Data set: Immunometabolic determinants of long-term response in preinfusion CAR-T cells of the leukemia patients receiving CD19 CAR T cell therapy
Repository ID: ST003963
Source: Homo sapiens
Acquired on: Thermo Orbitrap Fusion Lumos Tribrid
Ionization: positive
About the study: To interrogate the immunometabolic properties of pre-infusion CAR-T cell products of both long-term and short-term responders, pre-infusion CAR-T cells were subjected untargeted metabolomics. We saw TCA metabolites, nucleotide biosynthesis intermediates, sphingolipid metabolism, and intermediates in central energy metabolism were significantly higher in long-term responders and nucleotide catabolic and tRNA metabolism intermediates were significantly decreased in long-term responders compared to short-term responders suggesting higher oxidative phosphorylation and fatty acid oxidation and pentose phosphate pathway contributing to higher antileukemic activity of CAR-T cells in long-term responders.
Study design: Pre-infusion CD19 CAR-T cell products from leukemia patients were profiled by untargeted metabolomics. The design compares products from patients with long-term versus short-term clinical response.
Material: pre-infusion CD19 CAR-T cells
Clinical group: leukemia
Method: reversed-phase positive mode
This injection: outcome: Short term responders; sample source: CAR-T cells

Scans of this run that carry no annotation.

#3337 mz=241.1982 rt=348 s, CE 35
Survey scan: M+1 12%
peakList = [
    (93.0365, 1000),
    (75.0259, 796),
    (241.1985, 425),
    (213.1671, 99),
    (93.0698, 62),
    (115.0575, 58),
    (79.0542, 49),
    (216.7569, 48),
    (81.0697, 46),
    (81.0330, 43),
    (148.9596, 43),
    (67.0541, 42),
    (119.0526, 42),
    (111.1494, 40)
]

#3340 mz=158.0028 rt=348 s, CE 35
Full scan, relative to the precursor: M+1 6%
peakList = [
    (97.0075, 1000),
    (106.9919, 967),
    (125.0025, 780),
    (78.9969, 569),
    (60.9863, 97),
    (112.0758, 68),
    (158.0026, 53),
    (67.0542, 49),
    (70.0651, 45),
    (57.0699, 37),
    (113.0710, 34),
    (63.0021, 30),
    (120.0234, 28),
    (130.0082, 27),
    (87.0441, 26),
    (56.0496, 25),
    (110.1489, 25),
    (87.0916, 24)
]

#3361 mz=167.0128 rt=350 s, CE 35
peakList = [
    (84.9596, 1000),
    (121.0842, 583),
    (102.9702, 146),
    (104.0575, 135),
    (56.9647, 119),
    (107.0855, 43),
    (125.9863, 36),
    (79.0542, 34),
    (93.0697, 31),
    (120.9808, 25),
    (109.0647, 25),
    (94.0732, 24),
    (91.0541, 22)
]

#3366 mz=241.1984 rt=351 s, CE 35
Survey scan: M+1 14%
peakList = [
    (93.0365, 1000),
    (75.0260, 729),
    (241.1986, 451),
    (115.0573, 110),
    (223.1153, 85),
    (116.0525, 65),
    (95.0856, 55),
    (213.1665, 48),
    (141.0731, 48),
    (199.9971, 46),
    (119.0523, 44),
    (122.0814, 41),
    (107.0851, 38),
    (79.0541, 37)
]

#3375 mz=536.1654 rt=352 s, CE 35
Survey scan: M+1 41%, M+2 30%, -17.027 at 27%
peakList = [
    (299.0621, 1000),
    (281.0514, 330),
    (149.0449, 298),
    (503.1086, 272),
    (344.9767, 191),
    (415.0372, 180),
    (167.0552, 112),
    (73.0466, 107),
    (519.1403, 83),
    (359.0281, 83),
    (283.0309, 75),
    (225.0431, 66),
    (239.0945, 65),
    (221.0845, 63),
    (536.1668, 48),
    (91.0575, 45),
    (223.0638, 38),
    (151.0987, 28)
]

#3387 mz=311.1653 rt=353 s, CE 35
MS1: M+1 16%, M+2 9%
peakList = [
    (311.1656, 1000),
    (149.6221, 216),
    (149.6129, 167),
    (149.6308, 144),
    (149.6044, 99),
    (149.6387, 67),
    (149.5961, 49),
    (149.5885, 46),
    (178.2828, 44),
    (293.1554, 43),
    (149.6474, 41),
    (149.6551, 41),
    (83.3134, 36),
    (170.6330, 34),
    (77.2144, 34),
    (59.1423, 32),
    (63.2542, 31),
    (77.2441, 28)
]

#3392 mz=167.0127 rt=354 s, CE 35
peakList = [
    (84.9595, 1000),
    (121.0840, 625),
    (102.9701, 170),
    (104.0574, 117),
    (56.9647, 102),
    (107.0854, 64),
    (79.0541, 49),
    (109.0645, 42),
    (125.9862, 39),
    (149.0961, 38),
    (120.9807, 36),
    (93.0697, 33),
    (81.0697, 29),
    (91.0540, 26),
    (149.0448, 24)
]

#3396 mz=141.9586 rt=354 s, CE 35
peakList = [
    (100.1119, 1000),
    (55.0542, 698),
    (96.0444, 673),
    (118.9673, 653),
    (97.0395, 651),
    (113.9634, 575),
    (124.0392, 568),
    (83.0854, 555),
    (60.0445, 506),
    (114.0913, 453),
    (58.0651, 419),
    (68.0493, 397),
    (98.0598, 385),
    (71.0604, 350),
    (86.0598, 345),
    (70.0652, 344),
    (95.0853, 343),
    (77.0556, 333)
]

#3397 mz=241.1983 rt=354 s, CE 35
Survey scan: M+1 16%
peakList = [
    (93.0364, 1000),
    (75.0259, 717),
    (241.1984, 365),
    (115.0571, 54),
    (223.1692, 44),
    (141.0731, 42),
    (189.9391, 40),
    (223.1151, 40),
    (135.0978, 38),
    (210.8191, 34),
    (97.0645, 34),
    (69.0697, 33)
]

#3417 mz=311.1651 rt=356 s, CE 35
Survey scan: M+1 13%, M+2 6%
peakList = [
    (311.1653, 1000),
    (149.6193, 216),
    (149.6283, 152),
    (149.6103, 125),
    (149.6371, 106),
    (178.2832, 74),
    (149.6448, 69),
    (149.6027, 57),
    (149.6531, 38),
    (146.5242, 37),
    (112.8883, 35),
    (60.3047, 35),
    (76.8213, 34),
    (149.6610, 34),
    (96.7837, 32),
    (108.7235, 32),
    (66.8503, 32),
    (59.0080, 30)
]

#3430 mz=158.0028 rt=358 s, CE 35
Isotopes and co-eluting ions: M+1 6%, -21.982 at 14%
peakList = [
    (97.0075, 1000),
    (106.9920, 819),
    (125.0026, 610),
    (78.9970, 545),
    (112.0756, 76),
    (60.9864, 56),
    (70.0651, 37),
    (130.0081, 33),
    (67.0542, 32),
    (158.0026, 29),
    (140.0707, 29),
    (84.0446, 28),
    (93.0365, 26),
    (130.0653, 25),
    (56.0494, 24),
    (84.0809, 23),
    (95.0854, 23),
    (51.0335, 22)
]

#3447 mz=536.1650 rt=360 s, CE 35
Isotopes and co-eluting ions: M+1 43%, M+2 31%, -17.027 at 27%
peakList = [
    (299.0622, 1000),
    (281.0514, 295),
    (149.0450, 260),
    (415.0371, 241),
    (503.1087, 217),
    (344.9767, 162),
    (167.0554, 146),
    (359.0294, 112),
    (73.0466, 92),
    (519.1393, 87),
    (91.0572, 63),
    (283.0311, 61),
    (221.0840, 54),
    (223.0640, 48),
    (536.1663, 47),
    (239.0952, 35),
    (265.0204, 30),
    (228.9310, 27)
]

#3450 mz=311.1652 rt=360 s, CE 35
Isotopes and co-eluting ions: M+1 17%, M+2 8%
peakList = [
    (311.1654, 1000),
    (136.0616, 32),
    (293.1548, 30),
    (245.9067, 27),
    (92.8799, 24)
]

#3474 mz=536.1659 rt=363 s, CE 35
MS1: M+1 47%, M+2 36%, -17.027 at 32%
peakList = [
    (299.0621, 1000),
    (281.0514, 354),
    (149.0449, 297),
    (503.1081, 250),
    (167.0554, 222),
    (415.0371, 211),
    (344.9769, 203),
    (73.0466, 124),
    (359.0286, 102),
    (91.0572, 89),
    (283.0306, 80),
    (519.1394, 73),
    (225.0431, 70),
    (239.0952, 53),
    (221.0849, 51),
    (536.1658, 50),
    (223.0636, 36),
    (341.0172, 32)
]

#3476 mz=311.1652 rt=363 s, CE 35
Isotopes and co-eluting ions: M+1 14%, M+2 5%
peakList = [
    (311.1652, 1000),
    (293.1543, 34),
    (176.0259, 19),
    (120.1356, 18),
    (149.1211, 18)
]

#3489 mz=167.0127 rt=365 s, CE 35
peakList = [
    (84.9596, 1000),
    (121.0842, 503),
    (102.9703, 149),
    (56.9647, 115),
    (104.0576, 99),
    (79.0542, 41),
    (107.0855, 37),
    (125.9862, 33),
    (93.0698, 32),
    (120.9809, 26),
    (109.0648, 24),
    (91.0541, 24),
    (149.0962, 24)
]

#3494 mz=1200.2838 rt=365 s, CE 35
peakList = [
    (244.0934, 1000),
    (1166.0808, 884),
    (1165.3273, 851),
    (1165.5775, 825),
    (1165.8279, 763),
    (1196.5802, 704),
    (1196.2354, 653),
    (1109.5425, 631),
    (357.1415, 618),
    (1185.3375, 594),
    (1185.5674, 575),
    (470.2263, 535)
]

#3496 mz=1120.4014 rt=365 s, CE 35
peakList = [
    (244.0933, 1000),
    (1117.2732, 702),
    (709.3404, 557),
    (1060.7260, 507),
    (357.1412, 504),
    (1109.5421, 499),
    (1110.5359, 498),
    (1084.5223, 485),
    (319.1983, 472),
    (955.4769, 440),
    (1118.4567, 422),
    (1109.3446, 416)
]

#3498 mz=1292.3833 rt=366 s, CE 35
peakList = [
    (1207.1877, 1000),
    (1206.9871, 861),
    (1206.7859, 792),
    (1207.3868, 479),
    (1286.6213, 475),
    (178.2827, 453),
    (1247.6130, 444),
    (1206.5865, 435),
    (1109.5453, 414),
    (244.0939, 400),
    (1247.3646, 394),
    (1165.5779, 361),
    (1158.3654, 340),
    (1109.3438, 338),
    (1286.8402, 337),
    (1166.0798, 336),
    (1165.8312, 335)
]

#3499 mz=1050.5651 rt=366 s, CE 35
peakList = [
    (244.0936, 1000),
    (1048.2671, 686),
    (709.3408, 661),
    (955.4775, 584),
    (357.1417, 568),
    (1048.8812, 541),
    (470.2265, 527),
    (319.1985, 525),
    (1046.7626, 489),
    (1044.5616, 473),
    (1022.4932, 462),
    (581.2817, 446),
    (808.4093, 443),
    (1045.6812, 396),
    (1048.0105, 384),
    (1023.0183, 379)
]

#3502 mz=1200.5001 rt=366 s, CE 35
peakList = [
    (1165.8271, 1000),
    (1165.5754, 888),
    (178.2894, 817),
    (244.0938, 813),
    (1166.0780, 769),
    (1198.9128, 660),
    (1196.2347, 636),
    (1109.3434, 614),
    (178.2792, 606),
    (1197.2316, 581),
    (357.1418, 577)
]

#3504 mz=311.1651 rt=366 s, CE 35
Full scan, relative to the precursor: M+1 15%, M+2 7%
peakList = [
    (311.1654, 1000),
    (136.0617, 24),
    (293.1544, 24),
    (207.0085, 15),
    (149.1846, 15),
    (74.8928, 15),
    (173.8349, 15),
    (101.9649, 13)
]

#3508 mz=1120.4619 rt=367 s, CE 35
peakList = [
    (178.2839, 1000),
    (244.0937, 537),
    (1117.5446, 366),
    (1109.3436, 322),
    (357.1422, 315),
    (1084.5212, 295),
    (1116.1312, 280),
    (1118.0167, 278),
    (1105.7468, 276),
    (470.2257, 256),
    (709.3422, 244)
]

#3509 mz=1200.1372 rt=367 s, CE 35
peakList = [
    (178.2864, 1000),
    (1165.5791, 848),
    (1196.5701, 744),
    (1109.3401, 645),
    (244.0933, 632),
    (1166.0793, 630),
    (1196.3503, 600),
    (357.1411, 588),
    (1109.5405, 563),
    (1165.3269, 498),
    (1185.2183, 496)
]

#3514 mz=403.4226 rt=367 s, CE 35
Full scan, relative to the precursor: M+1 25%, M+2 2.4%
peakList = [
    (202.2168, 1000),
    (142.1591, 350),
    (184.2062, 20)
]

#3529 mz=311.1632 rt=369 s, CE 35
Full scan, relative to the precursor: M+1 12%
peakList = [
    (311.1655, 1000),
    (293.1556, 39),
    (137.0647, 18),
    (292.2767, 15),
    (247.0677, 14),
    (122.8682, 14),
    (126.9718, 13),
    (309.1349, 13),
    (71.1016, 13),
    (242.8241, 13),
    (293.1381, 13)
]

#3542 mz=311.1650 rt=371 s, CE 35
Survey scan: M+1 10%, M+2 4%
peakList = [
    (311.1653, 1000),
    (293.1551, 22),
    (136.0618, 16),
    (232.9460, 13),
    (151.0759, 12),
    (114.8447, 12),
    (104.0182, 12),
    (60.9725, 11),
    (208.8636, 11)
]

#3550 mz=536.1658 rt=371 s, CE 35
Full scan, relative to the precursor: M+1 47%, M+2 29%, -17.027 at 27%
peakList = [
    (299.0621, 1000),
    (281.0513, 330),
    (149.0449, 286),
    (503.1082, 272),
    (344.9770, 223),
    (415.0375, 182),
    (167.0553, 174),
    (73.0466, 116),
    (519.1391, 110),
    (359.0291, 103),
    (283.0309, 73),
    (239.0954, 58),
    (223.0635, 53),
    (91.0574, 51),
    (221.0843, 49),
    (225.0439, 41),
    (456.9367, 31),
    (297.0829, 30)
]

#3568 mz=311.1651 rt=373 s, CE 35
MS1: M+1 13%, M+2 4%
peakList = [
    (311.1654, 1000),
    (293.1546, 28),
    (123.0417, 18),
    (237.1103, 18),
    (195.0991, 15),
    (247.0679, 14),
    (195.0686, 13),
    (260.9319, 13),
    (92.1053, 11),
    (117.9645, 10)
]

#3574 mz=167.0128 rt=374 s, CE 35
peakList = [
    (84.9596, 1000),
    (121.0841, 497),
    (102.9702, 162),
    (56.9647, 110),
    (104.0575, 92),
    (125.9862, 41),
    (107.0855, 37),
    (79.0541, 33),
    (120.9807, 32),
    (149.0962, 25),
    (143.9968, 24),
    (93.0698, 24),
    (109.0647, 22)
]

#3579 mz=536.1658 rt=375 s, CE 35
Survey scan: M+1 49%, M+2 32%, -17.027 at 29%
peakList = [
    (299.0620, 1000),
    (281.0514, 366),
    (503.1081, 262),
    (149.0448, 238),
    (415.0372, 229),
    (344.9767, 182),
    (167.0553, 174),
    (73.0466, 123),
    (359.0290, 119),
    (519.1382, 114),
    (239.0949, 82),
    (225.0431, 76),
    (221.0845, 68),
    (91.0572, 68),
    (223.0647, 59),
    (283.0307, 56),
    (536.1654, 50),
    (265.0211, 37)
]

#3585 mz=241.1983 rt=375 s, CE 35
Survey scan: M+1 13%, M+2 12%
peakList = [
    (93.0364, 1000),
    (75.0259, 652),
    (241.1985, 400),
    (213.1670, 91),
    (115.0574, 74),
    (116.0526, 42),
    (139.0585, 40),
    (228.9683, 33),
    (150.9719, 33),
    (114.0279, 31)
]

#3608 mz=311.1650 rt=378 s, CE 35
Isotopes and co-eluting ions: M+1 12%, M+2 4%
peakList = [
    (311.1654, 1000),
    (293.1549, 25),
    (136.0616, 18),
    (176.1651, 10),
    (143.0822, 9),
    (194.0374, 8)
]

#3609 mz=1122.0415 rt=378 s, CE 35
peakList = [
    (1122.0436, 1000),
    (1113.7075, 518),
    (1114.0433, 508),
    (1113.9327, 353),
    (1034.5219, 334),
    (1089.6981, 331),
    (1113.8190, 301),
    (1073.0311, 287),
    (1091.6035, 283),
    (1113.4875, 280),
    (794.4069, 279),
    (1078.4924, 274),
    (1120.1427, 263),
    (1113.3712, 250),
    (1120.3799, 231),
    (1096.1458, 219),
    (1020.5751, 216),
    (178.2808, 212)
]

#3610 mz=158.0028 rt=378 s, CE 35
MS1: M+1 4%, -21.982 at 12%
peakList = [
    (97.0075, 1000),
    (106.9919, 801),
    (125.0025, 587),
    (78.9969, 510),
    (112.0756, 85),
    (60.9864, 83),
    (93.0365, 49),
    (102.0912, 46),
    (84.0806, 42),
    (58.0651, 40),
    (94.0363, 34),
    (69.0697, 34),
    (95.0493, 33),
    (149.9877, 31),
    (75.0259, 29),
    (123.0443, 28),
    (140.0708, 26),
    (62.9362, 26)
]

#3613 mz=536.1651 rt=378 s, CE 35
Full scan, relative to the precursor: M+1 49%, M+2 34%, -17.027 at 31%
peakList = [
    (299.0621, 1000),
    (281.0514, 332),
    (503.1085, 289),
    (149.0449, 280),
    (344.9768, 248),
    (415.0370, 199),
    (167.0552, 156),
    (359.0290, 102),
    (519.1404, 92),
    (73.0466, 90),
    (283.0310, 81),
    (221.0847, 70),
    (91.0572, 62),
    (536.1668, 59),
    (225.0436, 58),
    (223.0637, 51),
    (239.0952, 50),
    (297.0822, 26)
]

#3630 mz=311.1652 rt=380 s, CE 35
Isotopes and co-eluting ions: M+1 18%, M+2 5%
peakList = [
    (248.9012, 1000),
    (84.9596, 599),
    (230.8907, 596),
    (174.9005, 526),
    (259.0307, 456),
    (298.1388, 441),
    (65.8947, 347)
]

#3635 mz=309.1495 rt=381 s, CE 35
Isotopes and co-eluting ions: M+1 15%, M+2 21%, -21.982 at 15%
peakList = [
    (309.1497, 1000),
    (87.8922, 22),
    (89.9242, 20)
]

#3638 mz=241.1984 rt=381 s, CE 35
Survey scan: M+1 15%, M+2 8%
peakList = [
    (93.0365, 1000),
    (75.0260, 664),
    (241.1985, 375),
    (116.0528, 95),
    (115.0572, 76),
    (95.0854, 72),
    (213.1668, 63),
    (81.0698, 45),
    (177.1267, 42),
    (107.0853, 40),
    (61.0615, 35)
]

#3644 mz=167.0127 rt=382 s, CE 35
peakList = [
    (84.9597, 1000),
    (121.0842, 465),
    (102.9703, 155),
    (56.9647, 108),
    (104.0576, 84),
    (125.9863, 37),
    (120.9809, 31),
    (79.0541, 29),
    (107.0855, 29),
    (93.0698, 23),
    (143.9969, 22),
    (94.0732, 21),
    (149.0963, 21)
]

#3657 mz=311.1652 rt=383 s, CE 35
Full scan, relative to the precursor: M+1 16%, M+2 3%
peakList = [
    (311.1653, 1000),
    (195.0993, 37),
    (293.1547, 28),
    (237.1103, 14),
    (123.0414, 14),
    (136.0621, 10),
    (253.1254, 10),
    (293.8206, 9),
    (137.0568, 8),
    (235.2449, 8),
    (281.1195, 8),
    (207.0894, 8),
    (151.1321, 7)
]

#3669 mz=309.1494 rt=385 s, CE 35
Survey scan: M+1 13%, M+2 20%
peakList = [
    (309.1496, 1000),
    (163.7962, 23),
    (85.9397, 23),
    (139.8397, 20),
    (187.9762, 19),
    (70.9675, 18),
    (262.8036, 17)
]

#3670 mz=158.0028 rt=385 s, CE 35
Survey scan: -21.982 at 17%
peakList = [
    (97.0075, 1000),
    (106.9918, 853),
    (125.0025, 698),
    (78.9969, 596),
    (112.0756, 111),
    (60.9864, 109),
    (93.0365, 57),
    (70.0650, 50),
    (113.0708, 42),
    (84.0442, 42),
    (72.0443, 41),
    (95.0852, 36),
    (87.0441, 35),
    (94.0398, 34),
    (75.0260, 33),
    (120.0235, 32),
    (94.0361, 32),
    (128.1153, 31)
]

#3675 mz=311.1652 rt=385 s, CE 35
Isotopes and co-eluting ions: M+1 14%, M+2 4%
peakList = [
    (174.9007, 1000),
    (248.9008, 930),
    (60.9711, 666),
    (295.1719, 608),
    (84.9596, 607),
    (127.0084, 503),
    (179.8502, 489)
]

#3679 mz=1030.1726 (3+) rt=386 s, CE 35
peakList = [
    (475.2896, 1000),
    (1147.5861, 826),
    (159.0919, 715),
    (986.1993, 695),
    (344.1648, 692),
    (1024.8390, 687),
    (968.2011, 671),
    (413.1867, 668),
    (1148.5864, 665),
    (245.0962, 661),
    (347.2296, 618),
    (1124.5707, 599),
    (1120.1378, 596),
    (707.3079, 596),
    (866.4651, 590),
    (740.8688, 585),
    (962.9863, 578),
    (574.3560, 577)
]

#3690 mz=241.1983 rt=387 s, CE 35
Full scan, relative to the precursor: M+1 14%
peakList = [
    (93.0365, 1000),
    (75.0260, 753),
    (241.1984, 382),
    (115.0573, 59),
    (199.9963, 54),
    (95.0853, 53),
    (213.1668, 45),
    (93.0696, 39),
    (137.0278, 36),
    (116.0525, 35),
    (155.8050, 34),
    (220.1766, 31),
    (150.8087, 31),
    (187.0637, 30)
]

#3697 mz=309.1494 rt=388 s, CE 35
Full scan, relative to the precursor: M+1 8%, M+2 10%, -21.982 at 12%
peakList = [
    (309.1497, 1000),
    (286.9213, 23),
    (70.0275, 19),
    (80.9475, 18),
    (210.9749, 15)
]

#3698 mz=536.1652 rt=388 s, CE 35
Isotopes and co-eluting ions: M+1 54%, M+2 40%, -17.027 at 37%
peakList = [
    (299.0621, 1000),
    (281.0515, 344),
    (503.1084, 273),
    (149.0448, 252),
    (415.0376, 195),
    (344.9766, 165),
    (167.0552, 142),
    (359.0289, 100),
    (73.0466, 94),
    (283.0306, 94),
    (519.1401, 77),
    (536.1662, 71),
    (239.0949, 64),
    (91.0572, 59),
    (225.0435, 51),
    (221.0847, 48),
    (341.0164, 34),
    (223.0634, 30)
]

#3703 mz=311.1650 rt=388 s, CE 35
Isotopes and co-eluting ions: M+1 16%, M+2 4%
peakList = [
    (311.1655, 1000),
    (293.1543, 22),
    (301.1098, 8),
    (132.0476, 8),
    (131.1292, 8),
    (109.8487, 7)
]

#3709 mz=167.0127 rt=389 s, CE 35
peakList = [
    (84.9596, 1000),
    (121.0841, 457),
    (102.9702, 142),
    (56.9647, 105),
    (104.0575, 88),
    (79.0541, 37),
    (125.9862, 33),
    (107.0855, 29),
    (120.9807, 27),
    (149.0961, 22),
    (95.0490, 21)
]

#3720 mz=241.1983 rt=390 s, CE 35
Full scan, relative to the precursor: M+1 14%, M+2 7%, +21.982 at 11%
peakList = [
    (93.0365, 1000),
    (75.0260, 740),
    (241.1985, 382),
    (213.1669, 90),
    (115.0573, 85),
    (116.0526, 55),
    (199.9966, 49),
    (69.0697, 43)
]

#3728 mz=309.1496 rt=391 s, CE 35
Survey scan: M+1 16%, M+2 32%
peakList = [
    (309.1497, 1000),
    (62.0602, 19),
    (136.0622, 18),
    (301.1485, 17),
    (263.9055, 17),
    (190.8728, 17),
    (286.9211, 17),
    (70.1030, 16),
    (100.9478, 16),
    (279.9791, 16),
    (223.0509, 15)
]

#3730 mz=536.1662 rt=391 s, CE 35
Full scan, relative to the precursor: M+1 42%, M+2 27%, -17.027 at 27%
peakList = [
    (299.0621, 1000),
    (281.0513, 351),
    (149.0448, 296),
    (503.1085, 271),
    (344.9770, 208),
    (167.0553, 186),
    (415.0373, 174),
    (73.0466, 112),
    (519.1392, 101),
    (359.0289, 87),
    (225.0431, 78),
    (283.0306, 72),
    (239.0951, 60),
    (91.0573, 56),
    (221.0842, 48),
    (223.0642, 46),
    (536.1652, 43),
    (244.2071, 24)
]

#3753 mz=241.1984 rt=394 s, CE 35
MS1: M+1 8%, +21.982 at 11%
peakList = [
    (93.0366, 1000),
    (75.0260, 725),
    (241.1987, 387),
    (115.0572, 100),
    (116.0524, 52),
    (213.1678, 51),
    (199.9962, 46),
    (223.1890, 44),
    (219.2700, 34),
    (59.0312, 33),
    (150.0113, 33),
    (99.8653, 31)
]

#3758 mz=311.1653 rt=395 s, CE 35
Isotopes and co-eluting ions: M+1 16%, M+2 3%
peakList = [
    (311.1655, 1000),
    (293.1551, 38),
    (137.0649, 14),
    (189.9683, 13),
    (162.9209, 12),
    (75.0259, 12),
    (275.7323, 11),
    (91.1030, 10),
    (82.9448, 10),
    (122.9324, 10)
]

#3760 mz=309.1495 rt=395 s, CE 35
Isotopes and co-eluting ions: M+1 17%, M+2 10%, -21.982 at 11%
peakList = [
    (309.1497, 1000),
    (213.1371, 18),
    (286.9216, 18),
    (91.0569, 17),
    (150.9925, 17),
    (185.9114, 16)
]

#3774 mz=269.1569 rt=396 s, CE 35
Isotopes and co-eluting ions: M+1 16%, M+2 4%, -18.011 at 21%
peakList = [
    (252.1491, 1000),
    (75.0260, 579),
    (93.0365, 545),
    (166.0762, 228),
    (94.0360, 227),
    (194.1074, 164),
    (76.0255, 161),
    (180.0919, 155),
    (94.0400, 137),
    (165.0727, 93),
    (76.0293, 87),
    (96.0523, 81),
    (184.0870, 76),
    (169.0683, 70),
    (193.1043, 62),
    (183.0840, 58),
    (212.1172, 53),
    (81.9540, 53)
]

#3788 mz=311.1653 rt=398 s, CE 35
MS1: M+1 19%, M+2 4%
peakList = [
    (311.1654, 1000),
    (293.1554, 28),
    (136.0617, 22),
    (237.1104, 20),
    (75.0260, 17),
    (302.2442, 12),
    (123.0418, 12),
    (137.0586, 11),
    (58.9105, 11),
    (183.0839, 11),
    (159.9422, 9)
]

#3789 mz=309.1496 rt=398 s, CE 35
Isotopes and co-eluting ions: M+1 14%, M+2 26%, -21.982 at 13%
peakList = [
    (309.1497, 1000),
    (161.0183, 17),
    (286.9200, 15),
    (210.8942, 15),
    (293.8484, 15),
    (156.8297, 14)
]

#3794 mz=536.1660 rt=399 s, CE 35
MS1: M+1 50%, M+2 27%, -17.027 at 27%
peakList = [
    (299.0622, 1000),
    (281.0514, 381),
    (503.1082, 333),
    (149.0449, 248),
    (344.9768, 234),
    (415.0374, 204),
    (167.0553, 156),
    (519.1397, 109),
    (359.0292, 99),
    (283.0309, 82),
    (73.0467, 81),
    (91.0571, 68),
    (239.0950, 67),
    (225.0433, 55),
    (536.1664, 46),
    (221.0845, 39),
    (223.0635, 27),
    (385.0637, 25)
]

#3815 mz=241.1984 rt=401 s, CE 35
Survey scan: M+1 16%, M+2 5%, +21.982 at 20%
peakList = [
    (93.0364, 1000),
    (75.0259, 709),
    (241.1984, 403),
    (115.0572, 102),
    (116.0524, 69),
    (113.0594, 62),
    (213.1664, 59),
    (107.0853, 36),
    (109.1008, 35),
    (121.1011, 34),
    (103.1001, 34),
    (191.0270, 32),
    (93.9260, 32),
    (182.9428, 30),
    (81.0334, 29),
    (81.0694, 28)
]

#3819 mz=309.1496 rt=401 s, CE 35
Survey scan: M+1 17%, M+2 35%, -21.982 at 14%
peakList = [
    (309.1497, 1000),
    (286.9205, 17),
    (193.2331, 16),
    (58.9032, 15),
    (191.0686, 14)
]

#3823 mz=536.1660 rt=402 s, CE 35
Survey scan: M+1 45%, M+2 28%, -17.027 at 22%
peakList = [
    (299.0622, 1000),
    (281.0515, 352),
    (149.0449, 275),
    (503.1079, 220),
    (167.0553, 203),
    (344.9771, 188),
    (415.0376, 162),
    (359.0287, 96),
    (519.1400, 94),
    (73.0467, 89),
    (283.0307, 81),
    (91.0572, 76),
    (239.0955, 51),
    (221.0843, 45),
    (536.1669, 43),
    (225.0431, 41),
    (297.0824, 39),
    (341.0184, 32)
]

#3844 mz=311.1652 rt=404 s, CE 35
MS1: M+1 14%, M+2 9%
peakList = [
    (311.1654, 1000),
    (251.1261, 35),
    (181.0837, 32),
    (137.0571, 32),
    (123.0416, 30),
    (75.0258, 25),
    (293.1558, 25),
    (237.1091, 22),
    (167.1187, 18),
    (136.0617, 18),
    (93.0366, 17),
    (171.9986, 17),
    (82.9934, 17),
    (114.9864, 15),
    (118.0366, 15),
    (59.9264, 15),
    (163.0836, 15),
    (107.1482, 15)
]

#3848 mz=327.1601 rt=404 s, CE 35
peakList = [
    (98.9840, 1000),
    (327.1604, 276),
    (174.9920, 166),
    (181.0836, 80),
    (125.0207, 67),
    (179.0679, 61),
    (167.0673, 58),
    (139.0364, 55),
    (225.0918, 45),
    (153.0526, 44),
    (251.0011, 40),
    (195.0997, 39),
    (141.0340, 37),
    (123.0416, 36),
    (309.1494, 35),
    (253.1044, 33),
    (262.9288, 27),
    (121.0620, 27)
]

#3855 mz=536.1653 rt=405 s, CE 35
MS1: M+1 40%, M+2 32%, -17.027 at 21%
peakList = [
    (299.0621, 1000),
    (281.0515, 379),
    (149.0449, 301),
    (503.1085, 272),
    (167.0553, 229),
    (344.9771, 210),
    (415.0370, 207),
    (73.0466, 114),
    (359.0285, 99),
    (519.1392, 82),
    (223.0639, 71),
    (91.0573, 70),
    (239.0949, 65),
    (225.0431, 62),
    (221.0846, 57),
    (283.0314, 57),
    (317.9071, 30),
    (326.8899, 30)
]

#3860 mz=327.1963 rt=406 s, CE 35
peakList = [
    (98.9840, 1000),
    (327.1964, 730),
    (174.9921, 155),
    (125.0207, 58),
    (139.0364, 47),
    (167.0677, 47),
    (181.0836, 46),
    (251.0005, 30),
    (137.0572, 29),
    (123.0416, 29),
    (309.1503, 27),
    (253.1040, 26),
    (153.0524, 25),
    (179.0683, 23),
    (225.0916, 23),
    (239.1084, 22),
    (207.0992, 21),
    (155.0495, 20)
]

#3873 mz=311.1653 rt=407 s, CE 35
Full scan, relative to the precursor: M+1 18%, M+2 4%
peakList = [
    (311.1654, 1000),
    (293.1548, 45),
    (181.0836, 27),
    (93.0366, 26),
    (75.0260, 23),
    (293.1932, 21),
    (109.1012, 18),
    (126.1523, 18),
    (251.1250, 18),
    (121.0626, 18),
    (123.0803, 18),
    (225.8357, 17),
    (309.0293, 17)
]

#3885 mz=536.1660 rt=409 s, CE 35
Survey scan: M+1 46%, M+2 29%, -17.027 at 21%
peakList = [
    (299.0623, 1000),
    (281.0513, 292),
    (149.0449, 282),
    (503.1086, 229),
    (344.9768, 214),
    (167.0553, 167),
    (415.0374, 160),
    (73.0467, 92),
    (359.0295, 74),
    (283.0312, 70),
    (519.1391, 60),
    (221.0845, 54),
    (239.0950, 51),
    (91.0573, 48),
    (225.0429, 41),
    (223.0637, 37),
    (536.1669, 32),
    (277.8021, 26)
]

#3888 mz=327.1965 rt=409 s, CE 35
peakList = [
    (98.9840, 1000),
    (327.1965, 767),
    (174.9919, 146),
    (181.0834, 62),
    (125.0207, 57),
    (139.0367, 41),
    (167.0679, 37),
    (251.0005, 30),
    (309.1494, 29),
    (141.0343, 26),
    (221.1163, 24),
    (153.0522, 22),
    (207.0993, 21)
]

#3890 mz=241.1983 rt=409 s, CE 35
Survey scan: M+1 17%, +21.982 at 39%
peakList = [
    (93.0365, 1000),
    (75.0260, 764),
    (241.1986, 381),
    (115.0572, 89),
    (116.0527, 79),
    (81.0697, 55),
    (213.1667, 54),
    (107.0853, 46),
    (59.0311, 38),
    (199.9963, 34),
    (223.1155, 33),
    (121.1017, 33),
    (95.0335, 32),
    (131.0854, 32),
    (81.0334, 31),
    (119.0523, 30),
    (149.0526, 28),
    (55.0542, 27)
]

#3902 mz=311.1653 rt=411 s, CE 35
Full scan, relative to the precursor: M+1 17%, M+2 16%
peakList = [
    (311.1655, 1000),
    (93.0366, 50),
    (251.1251, 31),
    (136.0617, 31),
    (293.1570, 29),
    (75.0261, 27),
    (293.1928, 26),
    (281.1944, 23),
    (137.0574, 23),
    (194.1667, 22),
    (60.9171, 21),
    (109.8733, 20),
    (124.8833, 20),
    (129.0560, 20),
    (202.8899, 20),
    (184.0168, 20),
    (133.1178, 19),
    (123.0417, 19)
]

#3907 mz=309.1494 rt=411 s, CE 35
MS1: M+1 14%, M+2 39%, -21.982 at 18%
peakList = [
    (309.1497, 1000),
    (189.9720, 27),
    (129.1318, 24),
    (146.0014, 24)
]

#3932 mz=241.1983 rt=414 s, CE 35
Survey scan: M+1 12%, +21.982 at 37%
peakList = [
    (93.0366, 1000),
    (75.0260, 769),
    (241.1987, 407),
    (115.0573, 64),
    (213.1670, 56),
    (95.0855, 41),
    (116.0526, 41),
    (121.1013, 39),
    (81.0336, 31),
    (109.1013, 31),
    (123.0807, 30),
    (77.0230, 29),
    (231.8380, 28),
    (81.0697, 27),
    (59.0312, 27),
    (55.0541, 26),
    (77.0416, 25),
    (129.0726, 25)
]
